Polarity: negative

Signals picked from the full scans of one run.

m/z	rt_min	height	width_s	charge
683.501	16.00	6.0e1	4	-
805.625	16.00	5.0e1	8	-
198.868	16.01	3.0e1	7	-
1093.849	16.01	2.0e1	7	-
201.860	16.02	5.5e1	8	-
125.932	16.02	5.4e1	30	-
452.337	16.02	3.0e1	5	-
1092.860	16.02	2.3e1	4	-
218.838	16.02	1.9e1	6	-
915.693	16.02	3.6e1	6	-
759.630	16.02	1.8e1	5	-
627.443	16.03	3.2e1	5	-
889.710	16.03	8.5e0	3	-
283.785	16.04	3.6e1	10	-
881.709	16.04	2.5e1	3	-
1005.809	16.04	9.1e0	6	-
325.190	16.05	2.8e1	9	-
871.665	16.06	2.7e1	9	-
641.440	16.06	2.6e1	3	-
760.622	16.06	1.9e1	4	-
468.327	16.06	1.8e1	2	-
216.857	16.07	4.3e1	6	-
925.247	16.07	2.9e1	9	-
1135.865	16.08	2.3e1	7	-
144.927	16.08	5.6e1	18	-
901.690	16.08	4.6e1	8	-
267.787	16.08	1.0e1	5	-
1148.871	16.09	3.1e1	5	-
697.498	16.10	4.3e1	6	-
572.445	16.10	3.7e1	5	-
283.789	16.10	2.6e1	4	-
997.790	16.10	2.4e1	5	-
915.673	16.11	3.1e1	5	-
1063.816	16.11	1.9e1	10	-
383.702	16.11	1.8e1	8	-
555.436	16.12	2.4e1	3	-
272.798	16.12	2.0e1	5	-
1035.757	16.12	1.6e1	4	-
918.662	16.12	1.4e1	4	-
169.883	16.12	1.3e1	5	-
1134.837	16.13	3.4e1	6	-
686.490	16.13	2.4e1	4	-
888.692	16.13	2.1e1	4	-
1133.856	16.13	4.2e1	6	-
114.940	16.13	3.9e1	24	-
711.469	16.13	2.3e1	5	-
423.263	16.14	5.0e1	4	-
201.863	16.14	4.6e1	9	-
453.344	16.15	3.3e1	9	-
452.333	16.16	3.2e1	3	-
136.898	16.16	1.5e1	6	-
671.479	16.16	1.4e1	5	-
216.859	16.17	4.4e1	6	-
1147.871	16.17	3.2e1	4	-
222.842	16.17	2.1e1	2	-
142.939	16.17	1.2e1	5	-
759.627	16.18	2.2e1	5	-
712.508	16.18	2.1e1	4	-
555.428	16.18	1.6e1	3	-
1011.800	16.18	1.4e1	3	-
979.754	16.19	2.6e1	3	-
102.936	16.19	2.3e1	4	-
125.932	16.19	5.8e1	14	-
965.795	16.19	4.0e1	21	-
134.900	16.19	3.8e1	5	-
888.697	16.19	2.6e1	5	-
1049.803	16.19	1.7e1	6	-
214.866	16.19	1.4e1	5	-
764.572	16.21	2.0e1	3	-
1195.890	16.21	1.7e1	4	-
1050.785	16.21	1.5e1	5	-
1001.276	16.21	1.3e1	5	-
806.638	16.22	3.5e1	7	-
381.280	16.22	3.2e1	5	-
283.786	16.22	3.1e1	5	-
1122.854	16.22	3.0e1	5	-
965.805	16.23	4.9e1	3	-
216.855	16.23	3.6e1	4	-
756.450	16.23	1.1e1	4	-
184.867	16.24	4.9e1	23	-
925.230	16.24	3.2e1	18	-
102.938	16.24	2.7e1	8	-
183.858	16.24	1.8e1	6	-
1033.757	16.24	4.3e1	5	-
915.672	16.24	4.2e1	4	-
114.935	16.24	3.0e1	6	-
1093.846	16.24	2.0e1	5	-
1133.847	16.25	4.9e1	3	1
485.293	16.26	4.3e1	6	-
409.281	16.26	4.2e1	3	-
845.612	16.26	3.4e1	8	-
916.689	16.26	3.1e1	6	-
997.795	16.26	2.8e1	5	-
903.699	16.26	2.3e1	5	-
507.352	16.26	2.0e1	4	-
1196.854	16.26	1.4e1	4	-
1133.828	16.27	4.7e1	10	-
1108.874	16.27	3.3e1	3	-
712.503	16.27	2.1e1	4	-
381.286	16.27	2.0e1	4	-
1148.866	16.28	3.5e1	4	-
998.817	16.28	2.9e1	7	-
1143.849	16.28	1.8e1	6	-
185.870	16.28	1.6e1	4	-
658.508	16.28	1.3e1	4	-
201.864	16.29	4.9e1	17	-
395.262	16.29	4.5e1	16	-
467.334	16.29	3.1e1	10	-
871.664	16.29	2.9e1	21	-
926.266	16.29	2.0e1	7	-
765.582	16.29	2.0e1	6	-
999.790	16.30	2.5e1	5	1
889.691	16.30	2.0e1	3	-
197.856	16.30	1.8e1	6	-
995.788	16.30	1.7e1	11	-
1101.809	16.30	1.1e1	5	-
1121.846	16.30	6.1e1	10	-
915.684	16.30	4.7e1	5	-
437.347	16.30	3.7e1	7	-
1092.845	16.30	3.5e1	6	-
198.868	16.30	2.4e1	5	-
284.788	16.30	1.5e1	5	-
218.828	16.30	1.4e1	3	-
1051.821	16.30	1.2e1	4	-
628.444	16.31	3.8e1	7	-
452.336	16.31	3.5e1	4	-
763.575	16.31	3.0e1	4	-
807.620	16.31	2.8e1	2	-
201.859	16.32	5.0e1	7	-
454.342	16.32	2.3e1	4	-
118.930	16.32	2.0e1	11	-
913.730	16.33	1.3e1	5	-
1121.864	16.34	6.5e1	10	-
883.721	16.34	1.0e1	3	-
445.086	16.35	5.1e1	4	1
144.925	16.35	5.1e1	28	-
482.329	16.35	4.7e1	4	-
691.522	16.35	2.0e1	4	-
784.450	16.35	1.9e1	6	-
1132.832	16.35	1.8e1	5	-
481.337	16.35	5.9e1	3	-
409.279	16.35	3.6e1	8	-
1133.849	16.36	6.4e1	3	-
915.666	16.36	4.1e1	6	-
995.788	16.36	1.7e1	11	-
852.428	16.36	1.7e1	6	-
1153.838	16.36	1.5e1	5	-
966.797	16.37	3.9e1	11	-
1137.863	16.37	1.9e1	4	-
773.478	16.37	1.5e1	2	-
759.657	16.37	1.3e1	4	-
888.694	16.38	4.4e1	8	-
102.936	16.38	2.6e1	18	-
263.167	16.38	2.1e1	6	-
851.407	16.38	2.0e1	4	-
1001.253	16.38	1.4e1	4	-
134.895	16.39	3.2e1	7	-
216.859	16.39	2.8e1	10	-
1035.800	16.39	2.8e1	5	-
1136.829	16.39	2.2e1	6	-
263.173	16.39	1.7e1	5	-
807.651	16.39	1.5e1	4	-
985.794	16.39	1.4e1	3	-
943.704	16.39	1.4e1	5	-
783.429	16.40	3.6e1	5	-
782.424	16.40	3.0e1	6	-
713.186	16.40	2.3e1	3	-
486.291	16.40	1.8e1	9	-
481.329	16.41	6.0e1	4	-
705.491	16.41	6.0e1	6	-
764.571	16.41	2.7e1	3	-
482.338	16.41	2.4e1	5	-
381.285	16.41	1.7e1	4	-
185.863	16.41	1.4e1	5	-
509.342	16.41	1.3e1	4	-
1122.854	16.41	4.5e1	4	-
670.519	16.41	2.7e1	4	-
698.499	16.41	2.7e1	6	-
980.786	16.41	2.0e1	6	-
126.933	16.41	8.7e0	4	-
1162.857	16.42	2.1e1	6	-
1013.776	16.42	2.0e1	5	-
485.286	16.43	3.7e1	7	-
902.682	16.44	6.1e1	6	-
845.612	16.44	5.3e1	5	1
479.358	16.44	3.4e1	5	-
1093.854	16.44	3.3e1	4	-
1049.798	16.44	3.3e1	4	-
1063.777	16.44	2.8e1	3	-
967.799	16.44	1.9e1	3	-
218.831	16.44	1.1e1	5	-
1001.241	16.44	1.1e1	5	-
965.794	16.45	5.1e1	6	-
979.791	16.45	3.0e1	6	-
1136.850	16.45	2.7e1	10	-
1065.785	16.45	2.1e1	7	-
1127.810	16.45	1.8e1	4	-
1034.778	16.46	5.3e1	16	-
1149.866	16.46	4.2e1	8	-
925.228	16.46	2.9e1	7	-
